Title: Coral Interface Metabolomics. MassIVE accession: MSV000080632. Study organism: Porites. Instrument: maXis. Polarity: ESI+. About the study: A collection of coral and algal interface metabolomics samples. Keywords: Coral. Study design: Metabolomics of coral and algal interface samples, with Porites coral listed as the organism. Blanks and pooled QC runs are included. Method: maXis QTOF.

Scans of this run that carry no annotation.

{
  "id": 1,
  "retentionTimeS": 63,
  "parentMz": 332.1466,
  "peaks": [[105.0208, 35], [106.0303, 15], [106.8446, 6], [119.9460, 8], [140.0646, 8], [140.9813, 8], [149.0497, 100], [150.0559, 17], [151.1382, 5], [158.9224, 8], [189.0117, 8], [192.9733, 8], [197.9734, 7], [225.0051, 9], [272.9218, 9], [275.0672, 9], [329.8352, 9]]
}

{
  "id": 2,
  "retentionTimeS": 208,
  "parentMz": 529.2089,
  "peaks": [[136.0641, 31], [177.0899, 7], [248.0992, 9], [249.1130, 11], [250.1120, 8], [260.1101, 10], [265.1297, 11], [277.1320, 16], [285.0972, 10], [292.1435, 12], [303.1099, 11], [321.1195, 100], [322.1249, 22], [338.1520, 11], [395.1771, 7], [455.2043, 8], [484.1847, 18], [485.1845, 8]]
}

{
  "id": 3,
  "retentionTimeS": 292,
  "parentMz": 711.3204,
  "peaks": [[132.0789, 14], [134.0486, 17], [223.0237, 15], [239.1722, 15], [260.9959, 14], [300.1336, 14], [309.1861, 13], [346.0858, 15], [347.0886, 13], [365.8647, 13], [366.7816, 13], [378.7096, 15], [380.2043, 17], [394.9499, 15], [445.2170, 13], [559.0643, 16], [613.9797, 13], [711.3206, 100]]
}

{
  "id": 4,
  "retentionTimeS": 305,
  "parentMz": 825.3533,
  "peaks": [[95.0536, 15], [119.0788, 16], [169.0329, 21], [262.2454, 58], [263.2520, 23], [280.2616, 31], [322.9889, 50], [347.0033, 15], [353.0992, 18], [366.0333, 100], [384.0448, 44], [457.1066, 16], [463.0590, 15], [528.0835, 44], [546.0969, 23], [549.2624, 17], [602.2325, 24], [663.3051, 24]]
}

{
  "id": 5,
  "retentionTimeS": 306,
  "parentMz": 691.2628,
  "peaks": [[159.1030, 13], [187.0163, 14], [190.0928, 13], [223.0592, 17], [300.2815, 14], [322.1616, 13], [325.3091, 15], [347.2256, 16], [468.1333, 15], [499.2308, 17], [511.5154, 13], [513.1837, 14], [546.1619, 16], [550.2857, 14], [601.2180, 15], [659.2308, 19], [679.3712, 15], [691.2605, 100]]
}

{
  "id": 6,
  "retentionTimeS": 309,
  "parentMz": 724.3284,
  "peaks": [[94.0585, 5], [164.9228, 4], [203.0425, 5], [262.2435, 5], [265.0067, 6], [268.7410, 5], [283.0164, 12], [335.1821, 4], [347.0900, 5], [365.1122, 5], [409.2137, 4], [427.0597, 33], [428.0638, 6], [445.0699, 100], [446.0745, 21], [447.0751, 6], [706.3165, 4], [724.3289, 9]]
}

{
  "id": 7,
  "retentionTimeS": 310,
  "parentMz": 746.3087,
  "peaks": [[181.1180, 15], [209.0729, 12], [262.2467, 18], [273.1454, 17], [274.8137, 13], [279.1145, 12], [279.1462, 15], [320.2521, 14], [323.1616, 13], [369.7839, 13], [371.7744, 15], [393.6827, 13], [404.1919, 93], [423.2108, 14], [425.7365, 13], [449.0399, 100], [450.0369, 12], [746.3092, 70]]
}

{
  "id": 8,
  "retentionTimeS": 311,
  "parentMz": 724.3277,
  "peaks": [[111.0278, 6], [120.0267, 5], [221.1158, 6], [283.0172, 17], [289.1431, 6], [347.0849, 8], [356.0602, 7], [427.0595, 36], [428.0675, 17], [429.0731, 7], [443.9008, 6], [445.0690, 100], [445.1498, 6], [446.0743, 11], [446.1360, 6], [553.0687, 8], [633.8752, 7], [724.3201, 7]]
}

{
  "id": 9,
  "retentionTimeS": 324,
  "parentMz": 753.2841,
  "peaks": [[162.0000, 11], [185.0968, 10], [303.1514, 11], [316.0684, 9], [322.0372, 10], [341.1924, 11], [359.1583, 10], [456.1035, 10], [457.1159, 10], [479.2617, 10], [533.2893, 10], [535.3046, 11], [611.9871, 11], [665.2446, 10], [695.3209, 100], [696.3322, 33], [697.3284, 21], [697.3485, 21]]
}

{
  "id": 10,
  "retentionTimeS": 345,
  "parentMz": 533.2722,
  "peaks": [[91.0403, 9], [118.0679, 12], [132.0786, 10], [139.0266, 9], [140.0576, 9], [163.0871, 9], [169.0923, 11], [174.1210, 10], [176.0518, 12], [197.1324, 10], [244.0966, 12], [299.8993, 9], [351.1333, 10], [371.2218, 9], [379.1776, 9], [427.2605, 8], [504.2223, 10], [533.2715, 100]]
}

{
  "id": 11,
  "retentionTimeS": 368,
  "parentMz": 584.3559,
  "peaks": [[116.0995, 11], [177.1244, 10], [236.0576, 12], [276.0078, 10], [289.1533, 11], [317.1645, 10], [381.2010, 10], [407.2019, 11], [415.1643, 12], [418.6794, 10], [433.1030, 11], [448.6967, 12], [474.2912, 11], [505.3167, 11], [515.2495, 10], [525.2836, 100], [526.2407, 12], [526.2796, 52]]
}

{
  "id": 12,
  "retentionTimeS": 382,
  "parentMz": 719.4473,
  "peaks": [[111.0717, 9], [168.0262, 9], [263.0292, 8], [280.1678, 9], [340.0432, 9], [357.1455, 13], [369.1644, 10], [371.1556, 24], [371.2141, 100], [372.2205, 31], [373.1827, 16], [373.2325, 10], [374.2809, 8], [387.2089, 9], [459.2508, 9], [482.2942, 8], [575.0677, 8], [585.0306, 8]]
}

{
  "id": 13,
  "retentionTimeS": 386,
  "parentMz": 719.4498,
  "peaks": [[116.9064, 14], [229.0640, 13], [244.9734, 18], [290.1379, 12], [295.2597, 14], [313.2647, 14], [327.1729, 13], [337.1082, 13], [349.2698, 13], [351.2081, 13], [357.1635, 12], [371.1561, 29], [371.2168, 100], [372.2184, 38], [389.2557, 12], [403.2099, 14], [577.1219, 12], [583.2539, 13]]
}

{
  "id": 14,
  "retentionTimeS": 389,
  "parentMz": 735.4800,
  "peaks": [[123.0181, 16], [177.1031, 23], [215.1739, 15], [245.1039, 14], [359.8685, 20], [371.1600, 32], [371.2174, 72], [372.2166, 19], [373.2369, 21], [386.2357, 21], [387.2486, 100], [388.2558, 20], [389.1849, 14], [389.2588, 23], [503.3112, 18], [515.3168, 13], [594.3280, 15], [725.0567, 14]]
}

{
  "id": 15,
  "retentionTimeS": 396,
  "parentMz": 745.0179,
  "peaks": [[104.0957, 18], [359.1388, 5], [373.2551, 6], [385.1426, 7], [397.2390, 7], [413.1374, 5], [445.2674, 21], [446.2747, 5], [501.4318, 5], [501.8325, 8], [504.3395, 100], [505.3436, 18], [505.4588, 7], [506.3501, 5], [552.2833, 6], [689.1416, 5], [710.4277, 5], [743.0267, 5]]
}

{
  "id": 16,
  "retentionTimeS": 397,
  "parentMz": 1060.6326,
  "peaks": [[104.0963, 21], [116.0353, 7], [122.0542, 7], [302.8188, 6], [328.2451, 6], [427.7538, 6], [445.2210, 9], [453.5563, 6], [481.3827, 8], [482.3598, 100], [483.3624, 29], [484.3640, 18], [501.3563, 7], [504.3391, 63], [504.4169, 7], [505.3471, 22], [506.3502, 11], [579.2947, 8]]
}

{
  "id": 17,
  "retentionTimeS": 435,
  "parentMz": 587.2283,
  "peaks": [[195.0970, 9], [215.1611, 8], [456.2358, 11], [482.2131, 11], [483.2158, 22], [484.2201, 16], [485.2301, 9], [496.1854, 11], [501.2180, 10], [511.2099, 46], [512.2137, 10], [527.2121, 17], [529.2144, 9], [530.3490, 9], [543.2372, 28], [543.3356, 8], [544.2375, 12], [587.2291, 100]]
}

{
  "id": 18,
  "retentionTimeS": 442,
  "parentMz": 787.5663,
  "peaks": [[86.0798, 7], [104.0958, 34], [169.0846, 9], [217.9553, 9], [249.1698, 7], [341.1883, 7], [446.3081, 7], [473.2943, 15], [474.3042, 7], [483.2557, 7], [483.6884, 7], [486.2318, 10], [530.3987, 8], [532.3740, 100], [533.3759, 46], [534.3796, 10], [535.3684, 9], [671.4156, 7]]
}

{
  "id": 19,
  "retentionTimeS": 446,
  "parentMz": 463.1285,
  "peaks": [[71.9252, 8], [167.0462, 9], [207.0235, 15], [209.0220, 8], [223.0571, 58], [225.0372, 80], [226.0420, 15], [227.0112, 15], [227.0349, 9], [267.0016, 8], [281.0486, 14], [282.0431, 13], [283.0345, 11], [285.0091, 15], [299.0577, 100], [300.0579, 37], [301.0566, 16], [355.0712, 14]]
}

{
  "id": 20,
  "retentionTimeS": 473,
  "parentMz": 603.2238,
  "peaks": [[482.2175, 15], [483.2133, 11], [498.2052, 60], [499.2095, 88], [500.2154, 29], [501.2173, 19], [502.1928, 11], [516.2583, 13], [520.2112, 11], [521.2076, 14], [525.1895, 18], [525.9619, 13], [527.2062, 100], [528.2098, 58], [529.1864, 17], [530.1840, 11], [545.2068, 18], [603.2238, 89]]
}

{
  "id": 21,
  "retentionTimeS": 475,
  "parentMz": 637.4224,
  "peaks": [[295.1557, 6], [296.1676, 6], [310.7537, 5], [337.1065, 7], [375.2259, 8], [452.3038, 5], [498.2983, 5], [545.3582, 10], [559.2357, 13], [560.2319, 5], [561.2352, 5], [585.4156, 5], [592.3475, 5], [593.3494, 5], [605.4286, 5], [619.2521, 14], [620.2514, 10], [637.4243, 100]]
}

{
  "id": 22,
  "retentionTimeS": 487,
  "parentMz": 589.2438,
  "peaks": [[164.9114, 6], [273.1681, 7], [413.1979, 6], [432.0938, 6], [443.2784, 6], [448.2038, 6], [449.3029, 7], [485.2320, 6], [486.2469, 7], [487.2490, 8], [524.4407, 7], [529.2153, 29], [530.2297, 20], [532.2447, 11], [533.2498, 14], [543.2667, 7], [587.2301, 9], [589.2433, 100]]
}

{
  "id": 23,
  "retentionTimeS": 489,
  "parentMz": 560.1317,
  "peaks": [[223.0589, 27], [224.0620, 23], [225.0541, 35], [226.0379, 25], [227.0329, 18], [227.0592, 14], [266.9935, 18], [286.0054, 47], [288.0030, 14], [300.0593, 23], [301.0558, 23], [302.0522, 19], [303.0551, 16], [357.0651, 18], [358.0668, 25], [359.0655, 16], [363.0278, 15], [560.1330, 100]]
}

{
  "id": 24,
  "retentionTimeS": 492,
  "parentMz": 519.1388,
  "peaks": [[123.0667, 47], [125.0618, 47], [155.0765, 46], [156.0982, 43], [185.1263, 45], [187.0681, 43], [191.1001, 53], [193.1115, 41], [196.8618, 100], [241.0315, 41], [253.1393, 59], [268.0147, 52], [310.7679, 48], [374.8854, 48], [396.3257, 41], [483.3037, 47], [485.2767, 48], [517.3679, 48]]
}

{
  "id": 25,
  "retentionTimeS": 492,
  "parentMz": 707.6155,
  "peaks": [[164.9227, 9], [224.0163, 7], [231.1616, 7], [237.0605, 7], [301.2090, 9], [365.3008, 100], [366.3045, 26], [367.3028, 7], [368.2067, 7], [426.6815, 8], [441.1951, 6], [447.2745, 7], [482.0808, 7], [515.2449, 7], [519.2491, 8], [543.0493, 7], [565.2761, 7], [705.4604, 11]]
}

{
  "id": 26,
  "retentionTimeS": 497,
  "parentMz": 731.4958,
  "peaks": [[162.0377, 11], [184.0620, 11], [185.0640, 12], [193.8968, 14], [198.8555, 11], [243.2060, 11], [254.8183, 12], [257.0891, 13], [258.8100, 12], [292.9515, 11], [304.8631, 11], [354.9079, 12], [357.8639, 19], [377.2431, 100], [378.2411, 25], [383.2178, 11], [471.2178, 11], [728.4919, 12]]
}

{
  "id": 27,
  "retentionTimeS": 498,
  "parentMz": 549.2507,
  "peaks": [[80.9323, 9], [177.1509, 10], [197.0265, 9], [322.2081, 9], [421.2418, 20], [463.2047, 10], [476.2192, 30], [477.2202, 18], [477.2639, 23], [488.2279, 12], [503.2436, 33], [504.2467, 12], [505.2560, 23], [521.2548, 26], [522.2621, 24], [531.2355, 15], [547.3658, 12], [549.2493, 100]]
}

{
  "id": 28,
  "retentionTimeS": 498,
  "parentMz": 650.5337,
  "peaks": [[85.0147, 17], [93.0604, 10], [107.0791, 9], [121.0898, 12], [142.0386, 11], [150.1257, 12], [154.9627, 10], [165.1536, 24], [165.1884, 10], [166.1568, 10], [171.0550, 11], [195.1085, 11], [207.1694, 16], [309.1955, 17], [389.2346, 22], [503.2276, 10], [594.0136, 11], [650.5345, 100]]
}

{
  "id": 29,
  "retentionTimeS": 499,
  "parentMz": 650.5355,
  "peaks": [[85.0165, 9], [95.0671, 13], [97.0893, 7], [104.0964, 8], [109.0889, 7], [111.0654, 8], [123.1085, 12], [135.1080, 15], [147.1059, 10], [163.1351, 12], [165.1532, 17], [166.1609, 7], [185.0856, 8], [189.1562, 9], [284.1952, 7], [309.2004, 14], [365.1992, 7], [650.5328, 100]]
}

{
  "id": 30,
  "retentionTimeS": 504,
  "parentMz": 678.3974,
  "peaks": [[82.9335, 40], [86.0826, 27], [91.0536, 18], [134.0716, 21], [144.0580, 18], [150.0380, 18], [158.0741, 19], [228.9136, 22], [325.0117, 18], [349.2624, 34], [350.1545, 18], [351.2850, 56], [352.2862, 19], [366.2678, 21], [490.2378, 18], [507.3654, 22], [676.5627, 31], [678.3992, 100]]
}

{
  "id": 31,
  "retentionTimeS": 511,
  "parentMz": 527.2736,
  "peaks": [[111.0614, 15], [133.0905, 13], [135.1119, 13], [168.0239, 14], [171.1122, 19], [174.9826, 13], [185.1291, 13], [209.9246, 16], [215.1179, 13], [231.0843, 16], [357.0626, 14], [449.1180, 17], [449.2403, 100], [450.2330, 36], [451.2520, 51], [451.3578, 13], [452.2632, 13], [469.2612, 13]]
}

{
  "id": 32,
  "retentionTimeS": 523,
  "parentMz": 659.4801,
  "peaks": [[89.0460, 36], [117.0803, 46], [133.0772, 100], [140.8654, 25], [142.0785, 22], [144.0736, 34], [164.0962, 39], [169.1928, 25], [177.1045, 93], [178.1016, 41], [199.1201, 22], [221.1311, 61], [224.8765, 31], [232.1230, 42], [256.8163, 25], [341.3370, 30], [352.9603, 22], [525.3370, 22]]
}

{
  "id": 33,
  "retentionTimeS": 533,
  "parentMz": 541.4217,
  "peaks": [[89.0427, 14], [104.9584, 9], [116.9817, 12], [121.0942, 8], [202.9499, 8], [235.0571, 8], [239.0851, 9], [269.9875, 8], [285.2455, 10], [286.1830, 8], [293.2684, 8], [329.2402, 8], [373.2734, 14], [396.3379, 9], [463.2597, 14], [477.9394, 12], [497.4008, 22], [541.4202, 100]]
}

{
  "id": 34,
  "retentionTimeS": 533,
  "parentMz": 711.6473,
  "peaks": [[79.0421, 9], [116.0611, 9], [121.0876, 10], [150.9991, 9], [167.0616, 8], [171.1201, 9], [229.0461, 10], [235.0662, 11], [245.8361, 8], [259.0279, 8], [360.1873, 9], [367.2502, 8], [367.3148, 100], [368.3236, 13], [378.2263, 9], [395.1832, 8], [513.2169, 12], [537.9568, 10]]
}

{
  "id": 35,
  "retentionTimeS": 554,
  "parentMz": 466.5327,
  "peaks": [[97.0886, 5], [98.9682, 4], [107.0727, 5], [110.9983, 4], [132.0876, 5], [140.9812, 6], [166.0733, 5], [198.0179, 4], [207.2025, 4], [219.0893, 4], [242.2777, 13], [243.2850, 5], [261.1431, 4], [315.2621, 4], [316.2300, 4], [348.2111, 4], [423.4757, 4], [466.5311, 100]]
}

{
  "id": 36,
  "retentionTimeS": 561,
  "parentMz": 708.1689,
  "peaks": [[223.0551, 52], [266.9941, 23], [287.0081, 22], [297.0793, 23], [300.0598, 33], [301.0548, 37], [355.0659, 41], [356.0667, 71], [357.0661, 74], [358.0651, 48], [359.0228, 31], [359.0686, 25], [361.0237, 27], [372.1013, 24], [375.0775, 23], [431.0813, 29], [433.0781, 23], [708.1718, 100]]
}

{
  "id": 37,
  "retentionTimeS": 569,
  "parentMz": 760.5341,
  "peaks": [[108.0586, 10], [137.0530, 8], [184.0784, 8], [196.8786, 8], [198.8500, 8], [339.0949, 8], [372.7554, 10], [374.7290, 8], [388.7286, 9], [429.0871, 9], [434.6866, 9], [488.6577, 9], [494.6535, 16], [544.6238, 11], [548.6025, 10], [549.0277, 9], [730.6617, 8], [760.5334, 100]]
}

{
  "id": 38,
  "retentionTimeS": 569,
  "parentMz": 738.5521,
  "peaks": [[109.0916, 32], [243.2007, 35], [260.2318, 100], [261.2320, 22], [263.2275, 23], [278.2406, 24], [280.2595, 28], [309.8231, 23], [361.8650, 27], [364.8278, 31], [365.7760, 25], [367.7818, 20], [376.3228, 33], [377.3249, 26], [522.4678, 28], [540.4767, 48], [558.4830, 33], [559.4811, 25]]
}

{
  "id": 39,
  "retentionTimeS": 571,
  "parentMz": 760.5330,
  "peaks": [[117.0614, 8], [160.1129, 7], [284.0718, 6], [285.0141, 7], [286.9504, 7], [307.1902, 7], [314.7656, 7], [329.1538, 7], [346.2653, 7], [359.0390, 7], [372.7310, 9], [377.2645, 7], [432.6923, 7], [478.6831, 7], [489.0594, 7], [543.6644, 8], [550.6073, 8], [760.5331, 100]]
}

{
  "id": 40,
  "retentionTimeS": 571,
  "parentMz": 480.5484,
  "peaks": [[103.9952, 18], [111.0342, 16], [141.9961, 16], [165.1017, 14], [167.0334, 14], [168.0296, 13], [184.8831, 12], [197.0129, 15], [215.1210, 13], [257.1183, 13], [279.1081, 13], [302.8158, 14], [323.1548, 12], [337.1010, 17], [423.2284, 20], [441.3001, 12], [443.1227, 12], [480.5514, 100]]
}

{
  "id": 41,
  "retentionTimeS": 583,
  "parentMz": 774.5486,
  "peaks": [[109.0922, 5], [167.0335, 7], [196.8673, 6], [206.9053, 6], [254.8179, 8], [300.8123, 6], [316.7786, 7], [374.7317, 10], [376.7249, 5], [434.6858, 6], [443.0174, 5], [450.6736, 6], [452.6591, 6], [457.2214, 6], [505.7008, 5], [515.7864, 6], [531.2961, 6], [774.5508, 100]]
}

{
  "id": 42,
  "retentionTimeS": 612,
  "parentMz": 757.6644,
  "peaks": [[138.8907, 26], [254.8210, 34], [256.8162, 32], [323.1330, 25], [372.7358, 31], [374.7338, 69], [387.0099, 25], [428.7042, 31], [430.7004, 26], [432.6895, 100], [434.6889, 45], [436.6881, 60], [488.6516, 69], [492.6516, 73], [544.6093, 30], [546.6192, 58], [548.6139, 40], [562.8212, 25]]
}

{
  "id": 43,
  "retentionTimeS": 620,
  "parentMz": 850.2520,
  "peaks": [[223.0591, 33], [225.0341, 15], [239.0881, 19], [285.0043, 30], [297.0786, 18], [299.0600, 58], [341.0170, 16], [355.0688, 100], [356.0708, 41], [357.0639, 37], [359.0288, 43], [371.0986, 85], [372.0989, 20], [373.0906, 16], [429.0903, 36], [430.0881, 21], [445.1191, 39], [447.1211, 22]]
}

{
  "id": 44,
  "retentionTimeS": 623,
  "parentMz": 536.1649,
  "peaks": [[137.9783, 19], [149.0375, 34], [167.0448, 22], [219.0952, 17], [223.0597, 22], [225.0361, 25], [267.0779, 19], [281.0480, 46], [281.2903, 19], [282.0487, 25], [282.2739, 38], [283.0482, 27], [284.3067, 17], [299.0586, 100], [301.0602, 36], [344.9753, 37], [361.0327, 23], [415.0378, 48]]
}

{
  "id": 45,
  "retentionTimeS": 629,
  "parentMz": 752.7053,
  "peaks": [[254.8153, 44], [370.7338, 23], [372.7343, 23], [376.7282, 19], [427.7380, 18], [428.6883, 34], [430.6914, 100], [432.6892, 98], [434.6846, 50], [436.7016, 16], [480.7312, 17], [483.6923, 22], [484.7338, 17], [486.6638, 47], [488.6574, 55], [490.6520, 48], [494.0105, 17], [544.6176, 27]]
}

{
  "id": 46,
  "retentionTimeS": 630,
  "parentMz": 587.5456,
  "peaks": [[100.0986, 8], [102.0434, 8], [124.0806, 7], [167.1045, 8], [176.0571, 6], [196.8583, 7], [198.8533, 7], [222.8359, 7], [227.8732, 6], [242.8520, 6], [244.8449, 6], [260.8087, 6], [261.1812, 8], [344.6769, 7], [399.1153, 6], [530.3693, 8], [582.5941, 7], [587.5447, 100]]
}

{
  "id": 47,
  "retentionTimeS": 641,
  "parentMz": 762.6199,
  "peaks": [[254.8182, 58], [256.8173, 43], [312.7790, 29], [372.7342, 59], [374.7279, 45], [430.6965, 63], [432.6844, 61], [434.6940, 33], [486.6515, 26], [488.6517, 43], [490.6574, 51], [546.6191, 47], [548.6053, 100], [550.6038, 53], [552.6082, 29], [587.5406, 30], [602.5571, 27], [606.5851, 27]]
}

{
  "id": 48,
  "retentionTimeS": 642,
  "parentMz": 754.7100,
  "peaks": [[254.8176, 32], [256.8163, 22], [258.8141, 30], [307.9357, 16], [312.7804, 17], [352.9295, 20], [370.7383, 28], [372.7319, 16], [374.7349, 25], [376.7361, 26], [428.6938, 39], [430.6955, 95], [432.6927, 70], [434.6896, 43], [486.6537, 61], [488.6530, 100], [544.6127, 21], [546.6113, 15]]
}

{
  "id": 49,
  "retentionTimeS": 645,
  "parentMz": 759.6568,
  "peaks": [[147.0049, 23], [188.1029, 15], [233.0195, 16], [254.8192, 17], [370.7352, 18], [372.7319, 28], [374.7314, 48], [419.1111, 18], [430.6990, 62], [432.6983, 36], [436.6859, 29], [486.6550, 18], [488.6506, 31], [490.6529, 100], [544.6200, 36], [546.6184, 42], [548.6105, 68], [550.6035, 32]]
}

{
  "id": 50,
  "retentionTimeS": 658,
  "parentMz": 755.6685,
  "peaks": [[254.8223, 28], [256.8154, 64], [258.8097, 19], [370.7423, 25], [376.7314, 16], [378.7372, 22], [418.2613, 16], [428.7001, 32], [430.6982, 32], [432.6948, 80], [434.6909, 54], [486.6610, 29], [488.6575, 100], [490.6536, 49], [543.6434, 16], [544.6160, 36], [548.6085, 20], [637.4750, 16]]
}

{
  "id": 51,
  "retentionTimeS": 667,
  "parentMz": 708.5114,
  "peaks": [[97.0553, 13], [137.0414, 13], [149.0074, 15], [162.9908, 12], [312.7863, 15], [363.1663, 15], [421.3849, 12], [495.2669, 73], [550.3235, 13], [551.3253, 72], [552.3367, 29], [553.3341, 23], [607.3905, 100], [608.3983, 52], [609.3829, 16], [663.4570, 78], [664.4575, 27], [708.5041, 14]]
}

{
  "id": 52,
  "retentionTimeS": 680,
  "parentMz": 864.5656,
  "peaks": [[252.0008, 17], [256.8044, 17], [258.8214, 22], [259.1480, 18], [339.7964, 16], [372.7352, 18], [376.7195, 15], [435.9228, 15], [488.7620, 16], [504.6174, 15], [546.5591, 19], [546.6083, 18], [548.6096, 17], [604.5722, 16], [610.5639, 16], [631.3273, 16], [806.6045, 100], [807.6088, 45]]
}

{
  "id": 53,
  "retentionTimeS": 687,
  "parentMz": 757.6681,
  "peaks": [[171.1043, 15], [254.8156, 19], [256.8161, 18], [258.8136, 20], [278.7855, 15], [372.7381, 32], [374.7890, 14], [430.6931, 25], [432.6891, 62], [434.6863, 36], [436.6851, 22], [457.3105, 16], [460.9311, 14], [486.6564, 25], [488.6509, 65], [490.6503, 100], [544.6133, 20], [548.6111, 21]]
}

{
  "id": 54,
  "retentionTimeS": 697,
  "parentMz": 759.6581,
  "peaks": [[256.8145, 40], [258.8107, 35], [312.7838, 52], [372.7279, 54], [376.7307, 36], [428.6942, 42], [430.6931, 61], [432.6915, 57], [434.6909, 55], [486.6500, 41], [488.6514, 79], [492.6514, 87], [494.6884, 33], [544.6103, 51], [546.6096, 100], [548.6160, 51], [550.6157, 44], [755.6045, 35]]
}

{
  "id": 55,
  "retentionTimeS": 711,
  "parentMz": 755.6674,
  "peaks": [[80.9340, 32], [186.1133, 27], [254.8189, 53], [256.8167, 36], [258.8095, 47], [271.1480, 28], [314.7773, 40], [372.7368, 29], [372.7637, 32], [374.7370, 55], [428.7007, 34], [430.7029, 54], [432.6962, 62], [434.6988, 77], [486.6587, 50], [488.6542, 100], [490.6538, 87], [546.6072, 31]]
}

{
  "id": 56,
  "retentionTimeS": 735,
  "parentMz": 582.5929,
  "peaks": [[98.8913, 15], [148.0068, 17], [167.0332, 13], [196.8552, 17], [211.0812, 13], [213.0092, 15], [223.8766, 14], [254.0575, 14], [254.2476, 16], [264.8446, 13], [281.2910, 36], [282.2767, 100], [299.2999, 47], [303.9789, 13], [313.1662, 13], [327.3455, 16], [365.1274, 14], [537.5494, 25]]
}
